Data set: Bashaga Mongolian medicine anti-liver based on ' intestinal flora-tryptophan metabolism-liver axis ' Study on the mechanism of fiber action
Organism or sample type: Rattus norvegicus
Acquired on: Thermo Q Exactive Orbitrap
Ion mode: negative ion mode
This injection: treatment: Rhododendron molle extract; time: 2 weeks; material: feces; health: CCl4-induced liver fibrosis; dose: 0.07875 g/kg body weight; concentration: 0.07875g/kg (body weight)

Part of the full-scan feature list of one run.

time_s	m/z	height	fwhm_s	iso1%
209	303.607	2.0e5	24	-
209	323.081	1.8e5	11	-
209	215.128	1.4e5	19	-
209	249.080	1.4e5	15	-
209	123.044	1.2e5	11	-
209	419.099	7.3e4	11	-
212	466.292	5.6e5	11	27
212	265.106	5.2e5	9	-
212	343.049	4.2e5	9	-
212	153.018	3.7e5	9	-
212	275.060	3.5e5	9	-
212	289.112	2.7e5	11	-
212	671.275	2.6e5	9	-
212	197.045	2.6e5	11	-
212	559.182	2.5e5	11	-
212	473.323	2.3e5	9	-
212	482.287	1.9e5	9	-
212	329.070	1.8e5	9	-
212	461.148	1.7e5	19	-
212	301.109	1.4e5	13	-
212	470.261	1.2e5	15	-
212	464.276	1.2e5	15	-
212	419.137	9.8e4	21	-
212	319.130	9.5e4	13	-
212	234.056	9.1e4	22	-
212	415.143	8.8e4	34	-
212	359.171	7.8e4	17	-
212	347.171	7.8e4	30	-
212	367.176	7.1e4	11	-
212	421.245	6.4e4	15	-
214	723.502	5.2e5	9	-
214	836.586	5.0e5	8	48
214	853.576	4.3e5	8	57
214	201.113	4.2e5	11	-
214	513.177	4.1e5	13	39
214	527.156	2.9e5	11	32
214	377.218	2.8e5	21	-
214	253.108	2.7e5	13	-
214	424.219	2.6e5	11	-
214	255.124	2.3e5	28	-
214	196.007	2.0e5	9	-
214	303.181	2.0e5	15	-
214	665.283	2.0e5	15	-
214	382.232	1.8e5	13	-
214	591.283	1.8e5	17	-
214	435.260	1.7e5	15	-
214	261.171	1.7e5	11	-
214	315.145	1.7e5	24	-
214	576.172	1.4e5	9	-
214	213.076	1.4e5	19	-
214	132.044	1.3e5	6	-
214	313.129	1.2e5	15	-
214	299.114	1.1e5	34	-
214	216.095	8.3e4	17	-
214	281.079	7.6e4	13	-
216	345.100	5.6e5	32	-
216	231.123	5.5e5	15	-
216	263.096	4.9e5	13	-
216	431.174	4.6e5	23	-
216	349.132	4.4e5	15	-
216	254.103	3.5e5	8	-
216	275.150	3.4e5	11	-
216	333.192	3.2e5	13	-
216	203.128	3.1e5	13	-
216	456.282	3.1e5	8	-
216	319.212	2.7e5	15	-
216	399.083	2.5e5	8	-
216	425.218	2.3e5	41	-
216	276.085	2.3e5	13	-
216	375.202	2.2e5	23	-
216	327.145	2.1e5	36	-
216	195.810	2.0e5	15	-
216	498.255	2.0e5	8	-
216	317.160	1.9e5	28	-
216	463.164	1.8e5	11	-
216	393.286	1.7e5	13	-
216	323.161	1.7e5	11	-
216	419.229	1.5e5	17	-
216	269.103	1.5e5	15	-
216	403.180	1.4e5	21	-
216	221.085	1.4e5	13	-
216	412.242	1.2e5	13	-
216	136.862	1.1e5	11	-
216	252.033	1.1e5	13	-
216	325.096	9.9e4	11	-
216	213.113	6.1e4	26	-
218	317.139	4.5e5	9	-
218	285.134	4.3e5	36	-
218	333.099	4.0e5	11	-
218	137.023	3.4e5	11	-
218	331.176	2.7e5	21	-
218	407.265	2.7e5	15	-
218	355.097	2.7e5	9	-
218	181.086	2.3e5	8	-
218	530.254	2.2e5	17	-
218	181.050	2.2e5	15	-
218	516.293	2.1e5	30	-
218	448.281	1.9e5	9	-
218	331.140	1.6e5	13	-
218	373.095	1.6e5	21	-
